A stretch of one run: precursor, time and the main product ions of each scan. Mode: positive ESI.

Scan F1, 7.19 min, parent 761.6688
184.073 100
185.076 28
186.077 10
743.631 5
759.213 2

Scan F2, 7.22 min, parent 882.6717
184.072 11
784.558 2
800.556 3
822.526 3
823.637 3
824.620 100
882.660 59

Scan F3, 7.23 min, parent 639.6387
88.113 32
252.271 1
264.265 4
282.275 3
510.186 1
516.506 2
534.526 21
538.533 1
552.541 8
566.242 1
622.320 10
622.402 2
622.426 2
637.625 1
639.641 100

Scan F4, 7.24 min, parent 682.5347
131.084 3
133.097 4
161.130 3
171.123 6
173.139 3
175.141 4
189.126 4
201.159 4
213.169 3
293.230 4
311.243 8
337.275 100
339.291 5
361.269 16
361.282 9
383.291 3
385.270 21
485.345 3
493.410 3
583.421 3
622.176 8
647.478 10
647.507 23
647.543 3
647.622 3
665.456 5
665.499 24
665.527 38

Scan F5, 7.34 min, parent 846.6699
184.074 10
788.618 100
846.661 40

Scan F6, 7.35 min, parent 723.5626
580.538 27
581.541 21
582.544 100
723.563 94

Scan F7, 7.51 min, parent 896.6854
184.073 7
836.629 3
838.630 100

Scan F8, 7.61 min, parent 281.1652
121.027 4
122.032 5
123.032 3
149.023 57
150.027 92
151.028 100
205.085 3
206.090 9
207.091 16
281.166 25

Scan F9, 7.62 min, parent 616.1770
498.154 1
557.161 10
616.178 100

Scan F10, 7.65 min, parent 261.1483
88.109 37
98.975 100
99.978 59
159.001 86
159.998 37
160.037 37
201.059 14
220.087 29

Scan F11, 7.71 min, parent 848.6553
184.073 14
790.635 78
848.660 100

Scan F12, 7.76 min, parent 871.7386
184.073 13
813.686 100
871.740 24

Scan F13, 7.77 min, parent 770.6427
184.073 9
236.236 1
250.253 5
369.353 1
572.576 5
590.588 14
608.604 2
629.581 3
752.640 33
770.643 100

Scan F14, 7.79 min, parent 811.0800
184.073 21
626.585 10
627.588 62
628.591 11
750.576 9
751.580 100
752.581 30
787.666 3
808.055 2

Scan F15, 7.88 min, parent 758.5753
184.073 13
337.274 1
338.281 1
339.280 1
369.352 1
421.333 1
617.588 17
758.578 100

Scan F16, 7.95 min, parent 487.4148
57.074 6
81.069 6
83.084 6
97.100 5
151.075 13
163.076 5
165.089 40
175.110 5
177.083 5
177.098 5
179.075 5
189.094 18
191.107 17
203.108 32
203.125 14
205.114 4
205.126 6
231.134 8
301.141 14
427.332 3
427.357 59
427.385 10
429.375 100
445.343 9
445.371 9
445.380 9
459.377 18

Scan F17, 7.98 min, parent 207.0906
80.950 16
121.983 5
137.112 5
150.022 8
151.026 11
165.110 22
165.965 100
172.108 11
189.127 6

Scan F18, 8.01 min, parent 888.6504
184.073 4
705.569 2
705.598 1
801.684 23
806.565 1
806.655 15
823.636 1
823.674 1
824.664 1
828.580 1
828.630 4
829.572 7
829.632 1
830.570 1
830.666 7
830.720 1
836.636 1
888.646 100

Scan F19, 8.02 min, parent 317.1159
81.068 1
88.114 2
102.096 5
102.128 2
154.926 1
211.000 1
256.967 27
282.258 3
300.137 10
300.257 3
300.271 3
317.117 100

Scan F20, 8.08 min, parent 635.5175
59.063 9
165.095 1
179.073 1
203.104 4
205.123 1
291.233 1
427.343 4
427.367 5
428.345 8
428.364 16
431.349 4
431.364 4
443.354 1
487.411 16
488.429 25
488.465 4
503.400 11
545.456 8
545.503 2
546.452 3
546.467 5
546.493 2
617.501 2
617.612 3
618.169 3
618.435 3
618.479 3
635.522 100

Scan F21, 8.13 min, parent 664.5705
270.228 2
288.241 1
289.242 1
341.305 3
342.310 2
343.308 2
343.329 1
377.262 1
383.153 1
384.141 1
439.204 3
440.208 2
495.262 2
495.282 1
496.269 9
551.312 1
551.339 2
552.331 12
600.567 5
608.391 11
608.423 2
629.531 3
629.559 3
646.581 1
646.609 1
647.520 2
647.556 4
664.565 100

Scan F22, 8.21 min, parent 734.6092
184.072 5
369.350 24
593.586 57
609.244 3
616.172 100
617.162 6
617.178 3
617.199 2
674.231 16
717.548 4

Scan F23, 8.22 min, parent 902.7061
184.072 16
815.699 100
820.664 5
843.607 7
844.678 46
867.702 2

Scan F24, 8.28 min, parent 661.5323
59.063 10
283.258 2
293.184 1
301.142 11
310.311 2
311.285 1
311.302 1
312.279 2
369.345 4
369.371 1
383.137 5
383.309 2
462.398 2
593.583 5
593.626 1
643.637 2
644.513 1
644.532 2
644.581 2
659.428 1
661.531 100

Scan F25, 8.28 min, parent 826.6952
184.074 37
279.152 6
436.352 4
475.404 4
527.368 16
529.381 6
529.394 6
548.497 16
601.505 6
601.533 11
654.597 17
766.547 10
767.489 5
767.535 7
767.560 5
768.561 10
778.600 15
778.634 7
779.613 9
783.523 4
809.584 5
809.610 9
809.646 9
815.635 5
815.700 100
815.761 4
816.696 11
816.730 14

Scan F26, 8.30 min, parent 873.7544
184.073 23
268.978 12
269.979 4
301.138 3
594.454 2
595.450 3
595.476 5
645.605 8
688.617 4
760.247 2
769.498 2
772.256 6
778.636 2
786.534 2
786.600 100
786.687 2
813.529 9
813.566 10
813.645 2
815.631 7
815.699 98
830.553 6
837.659 6
837.720 6
852.745 4

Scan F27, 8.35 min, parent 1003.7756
282.278 46
576.498 3
607.503 26
725.547 24
746.515 13
839.678 3
839.728 3
904.509 2
920.664 2
968.735 2
986.758 100

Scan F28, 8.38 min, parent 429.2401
57.074 2
71.090 2
125.061 2
137.096 3
149.097 5
163.111 5
165.092 40
173.124 2
177.095 3
187.107 3
191.103 6
191.113 4
201.126 4
203.139 2
205.124 6
219.143 5
221.002 3
233.146 2
261.185 4
275.208 6
303.232 2
359.295 2
369.355 2
411.366 5
429.240 100

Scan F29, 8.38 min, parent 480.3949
88.111 85
89.115 35
90.123 4
167.990 14
301.139 2
445.391 9
462.237 5
463.377 2
463.400 3
478.879 3
480.395 100

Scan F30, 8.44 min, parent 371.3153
59.063 13
88.112 4
102.092 3
111.040 6
129.054 11
129.063 2
147.062 5
162.134 3
164.949 6
164.964 2
166.952 33
241.181 6
266.984 6
268.979 100
330.109 2
354.361 3
355.109 16
355.214 7
371.312 26

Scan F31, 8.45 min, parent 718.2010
184.073 2
369.353 6
614.187 4
616.178 100
617.175 6
701.547 4
718.203 22

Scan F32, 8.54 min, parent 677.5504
558.165 3
579.535 20
616.178 8
617.179 100
618.182 3
677.544 74

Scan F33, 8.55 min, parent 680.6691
59.063 12
369.350 3
439.201 2
495.263 6
551.327 9
604.597 3
607.391 12
662.640 1
663.451 44
678.500 1
680.664 100

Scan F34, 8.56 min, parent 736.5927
88.112 14
89.116 2
161.129 1
179.000 3
264.267 2
333.212 1
351.216 3
367.332 4
369.351 53
431.274 3
431.295 1
449.290 2
613.596 2
618.198 1
630.619 1
631.620 11
648.612 1
649.634 4
683.533 1
683.573 1
701.569 17
701.607 3
719.580 9
736.585 100

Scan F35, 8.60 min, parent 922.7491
184.071 2
301.140 2
644.596 67
862.481 3
922.737 100

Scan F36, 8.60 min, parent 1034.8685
306.277 3
309.292 3
413.261 10
612.536 2
613.572 2
614.565 6
628.533 2
629.540 2
644.596 100
703.561 3
975.484 4
1017.765 4
1017.802 11
1017.828 5

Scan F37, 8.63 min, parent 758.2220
147.065 1
184.073 11
207.031 1
221.084 3
281.052 11
295.105 1
341.019 4
355.070 4
415.039 3
429.091 7
503.107 10
758.223 100

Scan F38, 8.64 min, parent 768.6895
88.113 14
184.072 2
282.276 11
341.309 1
363.287 1
369.349 2
389.308 10
453.351 1
467.377 1
495.395 1
523.472 1
524.393 1
579.533 5
627.540 4
667.231 1
667.468 1
709.522 1
750.523 1
750.571 1
751.491 1
751.564 1
751.603 2
768.682 100

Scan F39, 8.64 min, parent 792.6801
88.112 7
184.074 1
310.310 19
311.310 1
369.352 1
385.276 11
491.373 1
493.390 17
519.383 1
519.406 2
577.539 1
603.535 7
607.562 3
607.623 1
612.606 1
617.172 1
641.536 1
651.530 1
757.456 1
757.605 1
774.545 2
775.546 1
775.580 1
775.616 1
790.164 1
792.679 100

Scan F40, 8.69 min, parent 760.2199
59.062 4
184.073 49
185.074 3
281.051 6
283.049 4
369.348 4
431.089 3
505.107 5
619.591 3
760.222 100

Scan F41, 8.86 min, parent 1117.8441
413.265 2
725.557 3
726.550 13
727.560 100
1117.841 64

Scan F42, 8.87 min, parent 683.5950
165.090 4
177.092 2
205.123 2
231.137 2
383.316 5
384.317 7
409.344 2
410.339 2
413.272 2
427.357 20
445.370 14
465.396 2
466.404 5
521.464 2
522.453 6
550.492 2
578.517 2
579.531 3
609.406 2
610.391 2
616.178 2
623.313 2
638.163 4
643.289 3
665.664 25
666.455 12
666.583 2
683.599 100

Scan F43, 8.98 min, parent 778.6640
193.018 2
221.048 10
237.044 3
461.294 4
473.330 18
489.319 3
491.342 5
579.537 3
617.180 2
637.557 4
701.572 2
713.579 2
725.614 7
731.586 3
743.620 79
761.636 14
778.658 100

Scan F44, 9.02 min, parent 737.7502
59.063 1
88.113 18
179.001 1
264.268 2
282.275 1
369.355 1
370.359 1
431.280 1
432.293 1
450.291 1
579.536 6
614.622 1
619.507 1
632.635 11
650.654 6
677.493 1
684.559 1
684.585 1
702.571 7
704.545 1
720.520 3
720.583 4
737.747 100

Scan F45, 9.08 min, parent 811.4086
184.072 8
185.076 1
310.310 1
709.380 28
794.567 1
811.406 100

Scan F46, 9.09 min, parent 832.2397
147.066 1
184.073 2
207.032 1
221.085 3
266.999 1
281.051 4
341.019 1
355.070 16
415.038 2
429.088 2
503.108 3
577.123 2
649.521 5
772.609 1
773.508 6
815.221 1
829.574 1
832.239 100

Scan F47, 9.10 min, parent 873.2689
59.062 4
184.071 5
268.979 2
771.242 2
786.600 65
813.463 2
813.507 2
815.690 2
856.713 2
873.269 100

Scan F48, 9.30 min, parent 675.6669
281.284 3
360.351 32
638.590 5
640.627 100
641.689 7
642.091 10
642.302 18
642.477 21
642.668 16
642.885 14
658.639 7
675.665 8

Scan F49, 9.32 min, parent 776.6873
88.113 13
102.091 2
118.085 2
119.028 4
360.353 6
369.352 4
385.271 2
616.188 3
640.632 66
641.657 2
658.640 3
675.666 17
680.612 2
680.647 2
716.473 3
716.557 2
758.548 3
759.724 5
776.679 100

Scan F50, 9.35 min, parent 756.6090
337.237 16
355.249 1
397.290 2
416.307 1
696.585 31
714.591 1
739.505 1
756.606 100

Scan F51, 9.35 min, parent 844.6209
184.074 3
186.997 7
680.621 91
767.580 4
784.595 5
784.673 2
786.608 12
844.623 100

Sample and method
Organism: Mus musculus
Material: plasma
Strain: C57BL/6
Treatment: high-fat diet
Time: 16 weeks of age
Title: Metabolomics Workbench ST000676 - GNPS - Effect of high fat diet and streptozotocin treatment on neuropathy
